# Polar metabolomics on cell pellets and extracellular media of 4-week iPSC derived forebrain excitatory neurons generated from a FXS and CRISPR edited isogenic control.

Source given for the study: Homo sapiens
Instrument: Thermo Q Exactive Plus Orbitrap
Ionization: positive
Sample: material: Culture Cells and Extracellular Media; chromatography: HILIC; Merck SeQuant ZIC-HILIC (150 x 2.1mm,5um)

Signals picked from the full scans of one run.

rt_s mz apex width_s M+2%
7 98.072 1.2e6 38 -
7 97.077 1.1e6 35 -
7 100.113 7.5e5 6 -
10 127.087 7.0e5 13 -
16 136.062 1.6e6 17 -
20 73.077 1.1e6 54 -
20 118.087 7.0e5 10 -
22 127.087 7.3e5 41 -
23 131.118 1.4e6 121 -
23 112.087 7.3e5 9 -
29 112.087 6.4e5 7 -
30 88.076 3.7e6 7 -
30 100.113 7.6e5 12 -
42 88.076 3.8e6 17 -
42 123.056 1.4e6 90 -
46 112.087 5.9e5 51 -
51 74.097 3.2e6 23 -
60 104.107 9.1e5 64 -
61 74.097 3.2e6 22 -
61 237.196 9.7e5 57 -
64 118.087 7.3e5 92 -
67 100.113 6.7e5 39 -
73 116.071 2.0e6 48 -
74 88.076 3.7e6 17 -
83 114.067 9.0e5 44 -
84 116.071 1.8e6 13 -
89 74.097 3.2e6 16 -
90 100.113 7.0e5 45 -
99 130.159 2.1e6 20 -
102 104.107 6.3e5 36 -
105 88.076 3.3e6 12 -
106 114.092 8.3e5 28 -
109 74.097 2.8e6 27 -
109 116.144 1.6e6 32 -
113 116.144 1.4e6 10 -
116 702.214 2.8e6 9 46
116 628.195 2.8e6 10 38
116 776.232 2.4e6 10 58
116 116.071 1.9e6 25 -
116 850.251 1.9e6 10 60
116 371.101 1.8e6 10 16
116 924.270 1.3e6 10 83
116 223.064 8.9e5 10 -
118 554.176 1.8e6 10 32
118 445.120 8.1e5 12 22
118 463.131 6.0e5 9 28
121 536.165 5.2e6 23 30
121 393.286 4.9e6 9 -
121 610.184 4.0e6 29 36
121 432.238 2.6e6 7 -
121 376.259 2.5e6 9 -
121 684.203 1.9e6 33 43
122 387.180 1.9e7 7 3
122 404.207 1.1e7 9 2
122 105.070 2.3e6 7 -
122 267.123 1.4e6 7 -
122 121.065 9.1e5 7 -
124 136.062 2.7e7 4 -
124 961.262 1.2e6 20 -
125 98.985 3.7e6 6 -
125 492.125 2.2e6 24 -
125 856.316 5.9e5 8 -
126 470.144 7.3e8 13 3
126 206.104 8.1e7 13 -
126 939.280 5.0e7 8 12
126 265.047 2.9e7 13 2
126 140.011 3.5e6 11 -
126 104.364 2.3e6 8 -
126 117.535 1.5e6 13 -
126 207.101 1.5e6 13 -
126 137.059 8.4e5 13 -
126 71.049 7.7e5 11 -
128 136.062 3.9e7 10 -
128 98.985 4.5e6 6 -
128 97.029 3.0e6 10 -
128 176.995 1.9e6 13 -
128 71.048 1.1e6 7 -
128 104.475 8.5e5 7 -
129 119.035 1.0e6 13 -
129 160.062 7.0e5 13 -
129 470.069 6.2e5 11 -
129 206.093 6.2e5 10 -
131 240.180 1.6e6 10 -
135 758.222 9.2e5 39 -
141 226.180 3.3e6 9 -
141 171.149 2.5e6 44 -
141 116.071 2.2e6 6 -
141 244.191 1.8e6 9 -
141 131.118 7.9e5 6 -
141 276.196 7.5e5 149 -
142 309.148 2.9e6 7 4
143 400.102 1.2e7 7 2
143 156.138 1.3e6 10 -
148 302.196 6.8e6 7 -
149 239.149 1.3e6 6 -
152 171.113 2.2e6 67 -
152 195.123 9.8e5 16 -
154 114.092 3.8e6 17 -
154 74.097 3.2e6 35 -
154 100.113 6.5e5 29 -
159 171.149 2.5e6 13 -
164 97.077 7.0e5 42 -
164 100.113 6.8e5 9 -
167 116.071 2.3e6 28 -
167 131.118 1.2e6 57 -
168 130.159 1.4e6 13 -
171 88.076 3.5e6 46 -
171 74.097 3.3e6 12 -
171 72.081 1.1e6 44 -
171 100.113 6.9e5 25 -
172 175.087 6.3e5 17 -
174 206.139 5.9e5 23 -
177 178.123 1.6e6 58 -
178 111.092 8.9e5 10 -
180 224.114 5.6e6 20 -
180 123.056 1.7e6 49 -
181 90.092 6.9e5 52 -
183 154.072 5.9e5 20 -
184 130.159 1.6e6 19 -
188 355.063 1.1e6 16 5
190 167.093 8.1e5 6 -
190 208.154 7.7e5 22 -
193 79.022 4.4e6 16 5
193 116.071 2.1e6 19 -
194 123.056 4.1e7 13 -
194 202.180 4.1e6 20 -
194 118.087 6.9e5 17 -
196 171.149 2.5e6 19 -
197 74.097 3.7e6 25 -
197 72.081 1.1e6 12 -
197 100.113 7.4e5 10 -
199 167.093 3.8e6 13 -
203 171.149 2.5e6 9 -
203 171.113 1.6e6 6 -
203 130.159 1.6e6 10 -
203 111.092 1.1e6 22 -
204 116.071 1.8e6 7 -
210 74.097 4.1e6 20 -
210 130.159 1.7e6 7 -
210 171.113 1.7e6 30 -
210 111.092 1.2e6 6 -
210 170.081 1.1e6 4 -
210 100.113 7.3e5 12 -
215 152.071 2.0e6 4 -
216 116.071 1.9e6 12 -
216 134.060 7.7e5 4 -
217 111.092 1.4e6 10 -
217 131.118 9.9e5 19 -
217 118.087 7.8e5 32 -
219 72.081 1.4e6 22 -
220 171.149 2.8e6 51 -
220 130.159 1.6e6 42 -
220 128.954 8.7e5 83 -
220 100.113 8.3e5 19 -
220 121.040 6.9e5 17 -
220 112.087 6.3e5 13 -
220 170.075 6.0e5 7 -
222 152.071 1.2e7 14 -
222 134.060 2.3e6 10 -
223 170.081 9.8e7 14 1
223 88.076 3.6e6 25 -
225 74.097 4.2e6 14 -
233 226.119 6.5e5 27 -
241 150.113 8.9e5 19 -
242 104.107 6.9e5 88 -
246 74.097 4.6e6 20 -
246 111.092 1.5e6 43 -
246 73.077 9.9e5 125 -
246 98.072 9.9e5 78 -
246 83.061 9.5e5 175 -
246 100.113 8.6e5 33 -
246 90.092 7.3e5 72 -
248 116.071 1.8e6 13 -
248 97.077 1.1e6 87 3
248 112.087 6.9e5 55 -
258 131.118 1.1e6 66 -
258 139.123 7.5e5 75 -
262 113.108 2.4e6 140 -
262 90.092 6.8e5 10 -
264 220.118 6.3e6 19 -
265 242.100 6.0e5 22 -
267 136.062 1.5e6 62 -
267 118.087 7.6e5 41 -
268 130.159 1.5e6 15 -
270 74.097 4.6e6 25 -
270 90.092 6.8e5 66 -
270 115.123 6.6e5 106 -
270 245.095 6.2e5 20 -
274 114.067 1.0e6 158 -
275 116.071 2.0e6 23 -
280 103.055 3.2e6 4 -
280 72.081 1.5e6 77 -
281 131.049 1.2e6 4 -
281 100.113 8.3e5 30 -
281 91.055 6.3e5 4 -
283 120.075 1.2e6 14 -
284 103.055 1.8e7 6 -
286 166.092 2.7e6 14 -
286 120.085 2.1e6 14 -
286 102.047 6.5e5 7 -
